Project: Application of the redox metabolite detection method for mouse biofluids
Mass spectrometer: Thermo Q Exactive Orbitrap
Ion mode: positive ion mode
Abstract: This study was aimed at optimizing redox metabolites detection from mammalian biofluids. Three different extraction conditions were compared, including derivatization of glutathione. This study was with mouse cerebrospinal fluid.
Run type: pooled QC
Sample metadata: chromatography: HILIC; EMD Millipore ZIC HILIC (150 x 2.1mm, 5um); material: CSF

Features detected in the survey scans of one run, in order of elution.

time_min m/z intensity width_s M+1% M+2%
11.40 139.075 2.4e4 33 - -
11.40 268.190 2.1e4 77 - -
11.40 109.101 2.1e4 33 - -
11.40 182.024 1.9e4 28 - -
11.40 296.956 1.9e4 9 - -
11.40 159.065 1.7e4 9 - -
11.44 186.944 2.4e4 11 - -
11.44 320.000 2.1e4 24 - -
11.44 117.102 2.0e4 9 - -
11.44 247.226 1.9e4 9 - -
11.44 140.959 1.8e4 11 - -
11.44 208.045 1.7e4 9 - -
11.44 203.223 1.6e4 9 - -
11.47 144.927 5.8e4 20 - -
11.47 202.921 5.5e4 18 - -
11.47 164.930 5.4e4 31 - -
11.47 220.925 3.1e4 33 - -
11.47 217.950 3.1e4 15 - -
11.47 221.003 3.0e4 18 - -
11.47 218.984 2.6e4 33 - -
11.47 137.984 2.4e4 15 - -
11.47 122.006 2.4e4 18 - -
11.47 482.405 2.1e4 37 - -
11.47 154.086 1.8e4 11 - -
11.47 203.956 1.8e4 13 - -
11.47 192.050 1.7e4 11 - -
11.47 150.128 1.7e4 13 - -
11.47 244.190 1.6e4 9 - -
11.51 141.051 7.5e4 438 - -
11.51 243.965 3.7e4 24 - -
11.51 265.111 3.5e4 26 - -
11.51 214.032 2.9e4 13 - -
11.51 125.038 2.6e4 15 - -
11.51 102.091 2.4e4 22 - -
11.51 79.021 2.2e4 28 - -
11.51 137.096 2.0e4 20 - -
11.51 415.211 1.9e4 24 - -
11.51 305.268 1.7e4 9 - -
11.51 172.097 1.7e4 9 - -
11.51 183.138 1.6e4 11 - -
11.51 326.146 1.6e4 9 - -
11.55 230.916 3.0e4 18 - -
11.55 190.035 2.1e4 35 - -
11.55 87.044 1.8e4 9 - -
11.58 211.019 5.4e4 15 - -
11.58 190.924 4.0e4 22 - -
11.58 255.008 3.9e4 28 - -
11.58 215.973 3.1e4 18 - -
11.58 166.064 2.5e4 24 - -
11.58 180.044 2.3e4 28 - -
11.58 196.105 2.2e4 24 - -
11.58 157.086 2.2e4 20 - -
11.58 140.118 2.0e4 13 - -
11.58 686.199 1.8e4 48 - -
11.58 408.272 1.8e4 20 - -
11.58 175.131 1.6e4 9 - -
11.62 217.007 8.4e4 22 - -
11.62 232.984 7.2e4 20 - -
11.62 174.998 6.6e4 20 - -
11.62 347.071 5.9e4 24 - -
11.62 231.950 3.7e4 20 - -
11.62 252.029 3.4e4 18 - -
11.62 386.080 3.3e4 13 - -
11.62 380.902 2.7e4 9 - -
11.62 268.913 2.7e4 9 - -
11.62 209.968 2.6e4 9 - -
11.62 366.985 2.5e4 11 - -
11.62 208.045 2.2e4 18 - -
11.62 141.066 1.8e4 11 - -
11.62 239.128 1.8e4 15 - -
11.66 195.025 7.4e4 18 - -
11.66 268.925 5.9e4 13 - -
11.66 352.903 4.2e4 9 - -
11.66 193.008 3.8e4 18 - -
11.66 374.885 3.6e4 9 - -
11.66 287.957 3.2e4 13 - -
11.66 124.041 3.0e4 195 - -
11.66 369.053 2.8e4 15 - -
11.66 265.975 2.7e4 11 - -
11.66 197.154 2.5e4 59 - -
11.66 236.051 2.2e4 11 - -
11.66 366.889 1.8e4 9 - -
11.66 289.934 1.7e4 11 - -
11.66 464.880 1.6e4 9 - -
11.69 247.056 9.7e4 18 - -
11.69 211.002 6.0e4 15 - -
11.69 191.958 5.7e4 18 - -
11.69 281.953 5.2e4 13 - -
11.69 366.066 5.2e4 22 - -
11.69 134.966 5.1e4 15 - -
11.69 172.922 3.8e4 13 - -
11.69 248.920 2.8e4 13 - -
11.69 290.907 2.6e4 9 - -
11.69 203.143 2.6e4 24 - -
11.69 169.086 2.5e4 31 - -
11.69 217.107 2.4e4 70 - -
11.69 193.991 2.3e4 13 - -
11.69 150.931 2.2e4 13 - -
11.69 229.013 2.0e4 9 - -
11.69 237.169 1.9e4 81 - -
11.69 535.264 1.8e4 28 - -
11.69 244.190 1.7e4 13 - -
11.73 196.941 4.1e4 18 - -
11.73 98.984 3.4e4 20 - -
11.73 269.037 3.2e4 15 - -
11.73 193.122 2.8e4 39 - -
11.73 138.055 2.5e4 53 - -
11.73 142.086 2.4e4 53 - -
11.73 164.136 2.4e4 50 - -
11.73 192.050 2.0e4 18 - -
11.73 606.974 1.8e4 9 - -
11.73 374.957 1.8e4 9 - -
11.73 476.198 1.6e4 13 - -
11.73 199.133 1.5e4 18 - -
11.77 602.020 5.3e4 20 - -
11.77 276.897 3.6e4 11 - -
11.77 175.144 3.5e4 13 - -
11.77 289.925 3.3e4 9 - -
11.77 221.149 2.9e4 15 - -
11.77 388.048 2.6e4 13 - -
11.77 175.112 2.5e4 61 - -
11.77 327.077 2.5e4 48 - -
11.77 138.091 2.4e4 18 - -
11.77 241.154 2.3e4 53 - -
11.77 132.102 2.0e4 26 - -
11.77 405.299 2.0e4 28 - -
11.77 137.096 1.9e4 11 - -
11.80 641.149 7.5e4 15 - -
11.80 613.158 4.0e4 15 - -
11.80 144.065 3.8e4 171 - -
11.80 206.067 2.7e4 15 - -
11.80 251.046 2.5e4 48 - -
11.80 211.169 2.5e4 70 - -
11.80 180.159 2.5e4 50 - -
11.80 759.220 2.5e4 15 - -
11.80 159.065 2.2e4 26 - -
11.80 122.096 2.1e4 13 - -
11.80 437.345 1.8e4 11 - -
11.80 191.128 1.7e4 9 - -
11.84 310.086 5.1e4 13 - -
11.84 185.154 2.9e4 171 - -
11.84 184.949 2.7e4 13 - -
11.84 189.148 2.7e4 31 - -
11.84 195.959 2.7e4 11 - -
11.84 186.185 2.2e4 24 - -
11.84 136.076 1.8e4 11 - -
11.88 284.869 5.9e4 13 - -
11.88 218.974 5.5e4 18 - -
11.88 244.023 5.3e4 18 - -
11.88 239.922 4.1e4 15 - -
11.88 183.965 3.6e4 18 - -
11.88 158.912 3.5e4 13 - -
11.88 136.062 2.9e4 66 - -
11.88 202.997 2.8e4 11 - -
11.88 278.861 2.7e4 13 - -
11.88 292.942 2.1e4 9 - -
11.88 166.916 2.0e4 9 - -
11.88 306.851 1.9e4 9 - -
11.88 166.097 1.9e4 11 - -
11.88 217.940 1.8e4 9 - -
11.88 118.086 1.7e4 11 - -
11.88 664.461 1.6e4 15 - -
11.91 260.001 8.2e4 18 - -
11.91 240.956 5.0e4 15 - -
11.91 224.979 4.5e4 15 - -
11.91 204.913 4.0e4 15 - -
11.91 236.985 3.6e4 13 - -
11.91 382.837 3.6e4 11 - -
11.91 198.896 2.9e4 15 - -
11.91 297.897 2.7e4 9 - -
11.91 166.107 2.0e4 15 - -
11.91 158.904 1.6e4 9 - -
11.95 364.098 9.4e4 18 - -
11.95 180.894 4.0e4 18 - -
11.95 238.888 3.1e4 15 - -
11.95 223.945 2.9e4 13 - -
11.95 83.060 2.5e4 53 - -
11.95 144.934 2.5e4 11 - -
11.95 109.101 2.0e4 11 - -
11.95 174.040 1.9e4 13 - -
11.99 384.076 4.2e4 18 - -
11.99 386.080 3.1e4 15 - -
11.99 239.128 2.1e4 18 - -
11.99 177.112 2.1e4 15 - -
11.99 409.183 2.0e4 18 - -
11.99 247.226 2.0e4 28 - -
11.99 225.071 1.9e4 13 - -
11.99 389.032 1.9e4 13 - -
12.02 203.150 7.9e4 20 - -
12.02 215.016 3.3e4 22 - -
12.02 180.110 3.3e4 92 - -
12.02 183.102 2.7e4 59 - -
12.02 232.042 2.6e4 57 - -
12.02 435.299 2.2e4 22 - -
12.02 173.165 2.2e4 15 - -
12.02 415.211 2.2e4 11 - -
12.02 182.024 2.0e4 18 - -
12.02 240.142 2.0e4 46 - -
12.02 157.028 1.8e4 42 - -
12.02 163.112 1.7e4 13 - -
12.02 350.326 1.7e4 11 - -
12.02 448.290 1.6e4 18 - -
12.02 482.404 1.6e4 11 - -
12.06 256.030 2.8e4 13 - -
12.06 664.461 2.6e4 9 - -
12.06 125.038 2.4e4 9 - -
12.06 539.163 2.2e4 18 - -
12.06 274.040 2.0e4 18 - -
12.06 115.075 1.8e4 20 - -
12.09 236.998 5.7e4 28 - -
12.09 297.056 4.8e4 22 - -
12.09 221.003 2.9e4 64 - -
12.09 278.012 2.8e4 28 - -
12.09 182.165 2.5e4 26 - -
12.09 192.138 2.2e4 28 - -
12.09 120.044 2.2e4 18 - -
12.09 196.105 2.0e4 24 - -
12.09 277.940 2.0e4 18 - -
12.13 318.967 8.2e4 26 - -
12.13 384.938 4.2e4 22 - -
12.13 284.991 3.8e4 24 - -
12.13 383.904 3.8e4 18 - -
12.13 295.950 3.1e4 22 - -
12.13 121.040 2.3e4 31 - -
12.13 166.064 2.1e4 64 - -
12.13 145.122 1.8e4 9 - -
12.13 535.264 1.6e4 11 - -
12.17 164.103 6.4e4 24 - -
12.17 464.940 4.9e4 18 - -
12.17 302.989 4.7e4 24 - -
12.17 296.985 3.5e4 20 - -
12.17 157.122 3.2e4 68 - -
12.17 343.912 3.0e4 20 - -
12.17 301.955 3.0e4 26 - -
12.17 236.113 2.5e4 22 - -
12.17 351.937 2.3e4 13 - -
12.17 498.916 2.2e4 9 - -
12.17 278.268 2.1e4 20 - -
12.17 138.091 2.1e4 11 - -
12.17 142.086 2.1e4 18 - -
12.17 265.947 2.1e4 20 - -
12.17 499.950 2.0e4 9 - -
12.17 304.023 1.7e4 18 - -
12.20 320.000 7.9e4 24 - -
12.20 349.929 4.3e4 18 - -
12.20 102.091 3.2e4 66 - -
12.20 278.974 3.1e4 13 - -
12.20 214.032 3.1e4 66 - -
12.20 220.925 2.9e4 94 - -
12.20 255.008 2.7e4 57 - -
12.20 280.162 2.5e4 57 - -
12.20 493.350 2.5e4 15 - -
12.20 292.987 2.5e4 13 - -
12.20 759.219 2.4e4 18 - -
12.20 151.075 2.3e4 24 - -
12.20 79.021 2.3e4 15 - -
12.20 109.101 2.2e4 55 - -
12.20 492.404 2.0e4 13 - -
12.20 129.091 1.9e4 24 - -
12.20 438.378 1.9e4 22 - -
12.20 187.096 1.7e4 11 - -
12.20 116.016 1.7e4 9 - -
12.24 359.079 3.6e4 11 - -
12.24 185.117 2.9e4 28 - -
12.24 345.050 2.7e4 15 - -
12.24 131.085 2.7e4 46 - -
12.24 206.067 2.5e4 37 - -
12.24 159.065 2.1e4 53 - -
12.24 408.272 1.7e4 11 - -
12.28 363.924 3.2e4 20 - -
12.28 434.140 3.2e4 13 - -
12.28 259.939 2.7e4 18 - -
12.28 322.295 2.3e4 39 - -
12.28 118.068 2.1e4 68 - -
12.28 214.180 2.0e4 11 - -
12.28 184.181 1.8e4 15 - -
12.28 84.044 1.7e4 13 - -
12.28 166.046 1.7e4 24 - -
12.31 182.190 2.9e4 129 - -
12.31 476.394 2.8e4 11 - -
12.31 193.122 2.6e4 31 - -
12.31 155.118 1.8e4 18 - -
12.31 140.118 1.8e4 28 - -
12.31 760.218 1.5e4 20 - -
12.35 218.988 3.7e4 15 - -
12.35 197.154 2.8e4 48 - -
12.35 121.101 1.9e4 18 - -
12.35 120.089 1.6e4 37 - -
12.39 521.380 2.1e4 48 - -
12.39 154.086 2.0e4 13 - -
12.39 91.054 1.9e4 9 - -
12.39 409.183 1.8e4 18 - -
12.42 98.984 3.7e4 33 - -
12.42 195.138 2.3e4 22 - -
12.42 219.983 1.6e4 9 - -
12.42 182.009 1.6e4 13 - -
12.46 186.185 2.6e4 13 - -
12.46 169.133 2.6e4 64 - -
12.46 252.123 2.5e4 48 - -
12.46 203.183 2.1e4 9 - -
12.46 111.055 2.0e4 26 - -
12.46 278.268 1.9e4 15 - -
12.46 157.086 1.8e4 39 - -
12.46 178.123 1.8e4 13 - -
12.50 125.038 2.5e4 15 - -
12.50 332.005 2.3e4 26 - -
12.50 304.937 2.2e4 13 - -
12.50 759.220 2.1e4 20 - -
12.50 188.129 2.1e4 53 - -
12.50 182.024 2.0e4 18 - -
12.50 368.424 2.0e4 15 - -
12.50 118.086 1.9e4 9 - -
12.53 298.187 3.7e4 20 - -
12.53 190.050 3.1e4 64 - -
12.53 136.062 2.9e4 46 - -
12.53 225.196 2.7e4 20 - -
12.53 196.980 2.4e4 22 - -
12.53 137.096 2.1e4 15 - -
12.53 186.912 2.0e4 39 - -
12.53 166.107 1.9e4 26 - -
12.53 200.172 1.8e4 26 - -
12.53 133.101 1.6e4 15 - -
12.57 74.098 2.1e4 9 - -
12.57 196.105 2.0e4 33 - -
12.57 142.086 1.9e4 11 - -
12.57 539.163 1.8e4 22 - -
12.57 316.188 1.8e4 13 - -
12.57 488.357 1.6e4 9 - -
12.57 239.932 1.6e4 22 - -
12.57 293.174 1.5e4 9 - -
12.57 305.251 1.5e4 9 - -
12.61 120.044 2.4e4 57 - -
12.61 121.040 2.2e4 31 - -
12.61 239.127 1.8e4 24 - -
12.64 184.943 2.9e4 20 - -
12.64 162.961 2.6e4 18 - -
12.64 175.112 2.4e4 74 - -
12.64 125.038 2.4e4 9 - -
12.64 226.097 2.3e4 61 - -
12.64 172.097 2.2e4 11 - -
12.64 90.091 2.1e4 18 - -
12.64 247.226 1.7e4 57 - -
12.64 163.112 1.7e4 11 - -
12.68 100.024 3.2e4 177 - -
12.68 118.068 2.6e4 68 - -
12.68 492.404 2.4e4 39 - -
12.68 204.087 2.1e4 24 - -
12.68 121.101 1.7e4 20 - -
12.72 98.984 3.6e4 31 - -
12.72 380.241 3.5e4 20 - -
12.72 332.999 2.8e4 64 - -
12.72 183.101 2.3e4 15 - -
12.72 164.128 2.3e4 37 - -
12.72 167.143 2.1e4 15 - -
12.72 154.086 2.0e4 15 - -
12.72 211.952 1.7e4 13 - -
12.75 196.980 2.3e4 28 - -
12.75 173.117 2.2e4 9 - -
12.75 138.091 2.1e4 26 - -
12.75 84.044 1.7e4 22 - -
12.79 217.107 2.4e4 22 - -
12.79 759.220 2.2e4 42 - -
12.79 122.096 2.1e4 48 - -
12.79 316.188 1.9e4 13 - -
12.79 261.946 1.8e4 13 - -
12.79 415.211 1.7e4 15 - -
12.82 195.974 2.5e4 74 - -
12.82 182.024 2.0e4 15 - -
12.82 118.086 1.8e4 11 - -
12.82 142.939 1.8e4 15 - -
12.82 542.086 1.6e4 13 - -
12.86 129.091 2.3e4 18 - -
12.86 371.021 2.0e4 13 - -
12.86 488.357 1.9e4 15 - -
12.86 219.983 1.6e4 24 - -
12.86 448.349 1.6e4 18 - -
12.90 116.071 6.4e4 24 - -
12.90 403.305 2.6e4 79 - -
12.90 239.128 2.1e4 9 - -
12.90 164.136 1.8e4 18 - -
12.90 350.326 1.6e4 15 - -
12.90 327.252 1.6e4 11 - -
12.90 150.091 1.5e4 9 - -
12.93 133.097 4.3e4 24 - -
12.93 520.104 4.0e4 20 - -
12.93 366.066 3.5e4 18 - -
12.93 83.060 2.4e4 74 - -
12.93 232.043 2.2e4 13 - -
12.93 196.105 2.1e4 11 - -
12.93 311.944 1.9e4 9 - -
12.93 173.165 1.8e4 22 - -
12.93 535.264 1.7e4 15 - -
12.97 180.044 3.2e4 79 - -
12.97 327.077 2.5e4 39 - -
12.97 115.087 2.4e4 18 - -
12.97 252.123 2.3e4 57 - -
12.97 493.349 2.2e4 39 - -
12.97 223.096 2.1e4 15 - -
12.97 576.409 1.9e4 24 - -
12.97 121.086 1.7e4 9 - -
